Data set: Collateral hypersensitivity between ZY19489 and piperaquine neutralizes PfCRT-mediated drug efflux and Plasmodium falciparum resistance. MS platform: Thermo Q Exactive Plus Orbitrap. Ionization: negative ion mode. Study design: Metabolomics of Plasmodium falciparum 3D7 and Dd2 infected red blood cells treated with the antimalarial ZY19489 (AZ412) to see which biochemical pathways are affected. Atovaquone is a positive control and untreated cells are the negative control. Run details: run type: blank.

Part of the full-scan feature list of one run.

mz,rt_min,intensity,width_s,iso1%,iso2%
269.188,17.67,5.0e4,13,-,-
422.304,17.69,1.5e5,5,25,-
318.159,17.69,5.8e4,7,-,-
282.172,17.70,2.0e5,7,-,-
454.355,17.70,4.9e4,10,36,-
266.213,17.72,9.8e4,8,19,-
427.319,17.72,6.0e4,6,25,32
356.209,17.73,2.2e5,7,18,-
331.266,17.73,8.4e4,6,14,74
428.314,17.73,8.1e4,8,23,-
332.262,17.74,3.6e5,6,17,-
376.270,17.74,1.3e5,6,-,-
260.187,17.74,8.9e4,16,15,-
366.233,17.74,7.4e4,6,18,-
352.248,17.74,6.4e4,6,20,-
328.250,17.75,1.4e5,7,21,-
375.273,17.75,5.8e4,6,-,-
260.151,17.76,2.7e5,6,14,-
453.444,17.76,4.9e4,7,-,-
261.135,17.78,3.3e5,6,15,-
551.061,17.78,6.5e4,4,-,-
279.020,17.78,5.6e4,7,-,-
355.141,17.78,4.9e4,5,-,-
553.058,17.78,4.6e4,4,-,-
338.023,17.78,4.6e4,5,-,-
282.245,17.79,2.0e5,6,20,-
530.175,17.79,1.9e5,4,24,29
282.135,17.79,1.0e5,6,17,-
368.151,17.79,7.7e4,5,-,-
367.155,17.80,6.1e4,6,-,-
481.293,17.80,5.0e4,9,-,-
270.136,17.81,1.2e5,7,14,-
502.180,17.81,8.3e4,5,27,38
302.162,17.81,6.4e4,13,-,-
509.288,17.81,5.3e4,4,-,-
441.335,17.82,4.1e5,7,27,-
385.272,17.82,3.0e5,8,-,-
338.271,17.82,1.6e5,6,23,-
523.340,17.82,1.2e5,7,30,-
462.298,17.82,6.4e4,5,-,-
439.283,17.83,3.7e5,6,24,-
278.117,17.83,1.5e5,6,14,30
459.309,17.83,1.4e5,7,-,-
262.122,17.83,1.2e5,7,-,-
290.159,17.83,1.1e5,7,-,-
466.330,17.83,8.8e4,6,25,-
483.309,17.83,7.4e4,6,-,-
526.360,17.83,6.6e4,6,-,-
334.167,17.83,6.4e4,9,-,-
440.323,17.83,5.4e4,10,-,-
427.283,17.83,4.8e4,6,-,-
611.315,17.84,2.9e5,6,27,7
413.305,17.84,1.7e5,6,-,-
400.235,17.84,1.3e5,9,21,-
287.167,17.84,1.0e5,6,-,-
467.314,17.84,8.9e4,7,23,16
566.313,17.84,8.8e4,5,-,-
374.178,17.84,8.3e4,6,-,-
511.340,17.84,7.6e4,6,32,-
454.329,17.84,7.6e4,8,24,-
456.345,17.84,7.6e4,8,32,-
331.167,17.84,7.5e4,5,-,-
399.252,17.84,7.1e4,8,-,-
467.278,17.84,5.7e4,6,-,-
494.325,17.84,5.4e4,5,-,-
724.416,17.84,5.1e4,5,45,-
429.279,17.84,4.9e4,9,-,-
264.119,17.84,4.6e4,6,-,-
324.123,17.84,4.5e4,8,-,-
359.166,17.85,4.2e5,8,11,16
610.320,17.85,3.4e5,6,-,-
473.325,17.85,2.3e5,8,26,-
386.256,17.85,1.8e5,8,21,-
366.141,17.85,1.4e5,8,-,-
567.309,17.85,1.1e5,5,33,-
609.324,17.85,1.1e5,6,-,-
332.162,17.85,9.2e4,5,-,-
386.275,17.85,6.4e4,8,-,-
452.315,17.85,6.2e4,6,-,-
510.392,17.85,5.5e4,6,-,-
468.345,17.85,5.5e4,6,34,-
484.341,17.85,5.1e4,7,46,-
525.356,17.86,2.2e5,6,-,-
566.456,17.86,1.6e5,7,36,-
358.170,17.86,9.2e4,7,-,-
373.182,17.86,6.7e4,6,-,-
413.312,17.86,6.6e4,6,-,-
276.054,17.86,6.1e4,9,-,-
289.214,17.86,5.6e4,13,-,-
300.249,17.86,5.6e4,3,31,-
277.051,17.86,5.2e4,8,-,-
446.075,17.86,5.1e4,8,-,-
520.293,17.86,4.9e4,5,-,-
450.300,17.86,4.8e4,6,-,-
346.186,17.87,2.9e5,8,14,-
403.173,17.87,2.6e5,8,11,12
439.320,17.87,2.0e5,9,-,-
527.408,17.87,2.0e5,5,34,-
345.190,17.87,1.4e5,8,-,-
256.120,17.87,8.7e4,7,-,-
402.176,17.87,8.5e4,9,-,-
415.194,17.87,8.1e4,9,-,-
540.367,17.87,6.2e4,6,28,-
509.325,17.87,6.1e4,7,29,-
257.151,17.87,5.9e4,8,-,-
495.309,17.87,5.6e4,6,-,-
470.325,17.87,5.3e4,9,-,-
526.388,17.87,5.3e4,10,43,-
445.185,17.87,4.7e4,9,-,-
284.104,17.87,4.6e4,8,-,-
471.309,17.88,2.9e5,7,22,-
404.170,17.88,2.7e5,8,-,-
471.345,17.88,1.1e5,7,32,-
522.356,17.88,1.0e5,6,30,-
453.318,17.88,8.5e4,5,-,-
416.190,17.88,7.7e4,9,-,-
457.330,17.89,1.5e5,8,27,-
401.178,17.89,8.6e4,9,-,-
310.240,17.89,5.0e4,8,-,-
636.498,17.90,5.8e4,6,-,-
405.284,17.91,1.9e5,7,15,35
423.288,17.91,1.6e5,9,25,-
437.304,17.91,1.2e5,6,25,-
339.303,17.91,6.1e4,17,-,-
442.207,17.91,5.2e4,5,-,-
406.281,17.92,3.8e5,7,18,-
296.260,17.92,1.3e5,6,20,-
300.219,17.92,8.9e4,10,18,-
275.075,17.92,7.7e4,6,-,-
469.366,17.92,5.9e4,9,31,-
294.245,17.92,5.2e4,7,-,-
334.186,17.93,5.8e4,6,-,-
497.325,17.93,4.5e4,13,-,-
507.346,17.94,2.5e5,7,30,-
359.182,17.94,4.7e4,6,-,-
398.033,17.96,1.0e5,6,-,-
306.193,17.97,1.4e5,18,17,-
316.170,17.97,9.6e4,8,-,-
465.299,17.97,5.1e4,10,30,-
321.155,17.98,1.8e5,6,13,-
326.216,17.98,1.1e5,8,18,-
369.226,17.98,1.0e5,7,-,-
284.151,17.98,9.6e4,14,-,-
335.147,17.98,9.1e4,6,-,-
335.218,17.98,8.9e4,8,-,-
488.289,17.98,8.4e4,4,-,-
432.262,17.98,5.9e4,6,-,-
281.225,17.98,4.4e4,25,-,-
334.222,17.98,4.3e4,8,-,-
370.223,17.99,2.1e5,7,17,-
298.167,17.99,1.8e5,16,16,-
318.156,17.99,1.1e5,6,15,80
537.356,17.99,4.8e4,6,-,-
324.183,18.00,2.0e5,8,18,-
356.282,18.00,6.0e4,8,22,-
271.131,18.00,5.4e4,5,-,-
277.170,18.00,4.4e4,15,-,-
301.214,18.02,2.6e5,8,17,-
306.046,18.02,1.5e5,27,-,-
305.050,18.02,1.2e5,27,-,-
252.089,18.02,5.6e4,6,-,-
361.264,18.03,4.7e4,9,-,-
388.197,18.03,4.4e4,8,-,-
282.172,18.04,3.9e5,19,-,-
509.361,18.04,8.1e4,6,33,-
264.035,18.04,5.6e4,27,-,-
293.141,18.05,1.2e5,6,18,-
318.185,18.06,8.5e4,7,21,38
273.135,18.09,4.5e4,9,-,-
282.245,18.10,1.2e5,7,19,-
278.162,18.10,7.9e4,7,-,-
531.142,18.10,6.4e4,6,-,-
285.191,18.10,5.4e4,7,-,-
265.128,18.11,6.6e4,22,-,-
328.287,18.12,8.6e4,7,-,-
310.240,18.12,8.4e4,7,-,-
376.160,18.12,5.3e4,6,-,-
429.334,18.12,4.7e4,9,-,-
329.246,18.13,1.3e5,13,20,-
319.217,18.13,6.9e4,9,-,-
382.259,18.13,6.8e4,5,-,-
340.250,18.13,6.7e4,6,-,-
287.179,18.13,5.8e4,5,-,-
331.186,18.13,4.5e4,5,-,-
260.151,18.14,1.3e5,11,-,-
383.293,18.14,8.1e4,12,-,-
404.287,18.14,8.0e4,6,-,-
362.273,18.14,7.4e4,6,-,-
291.172,18.14,6.2e4,5,-,-
271.156,18.14,6.0e4,19,-,-
427.319,18.14,4.8e4,8,-,-
272.118,18.14,4.7e4,22,-,-
257.140,18.15,5.0e4,6,-,-
316.177,18.16,3.7e5,7,16,-
304.177,18.16,8.0e4,10,-,-
460.289,18.16,7.8e4,7,-,-
252.198,18.16,6.3e4,6,-,-
418.277,18.16,6.0e4,6,-,-
584.502,18.16,4.7e4,8,-,-
317.209,18.17,2.9e5,7,15,-
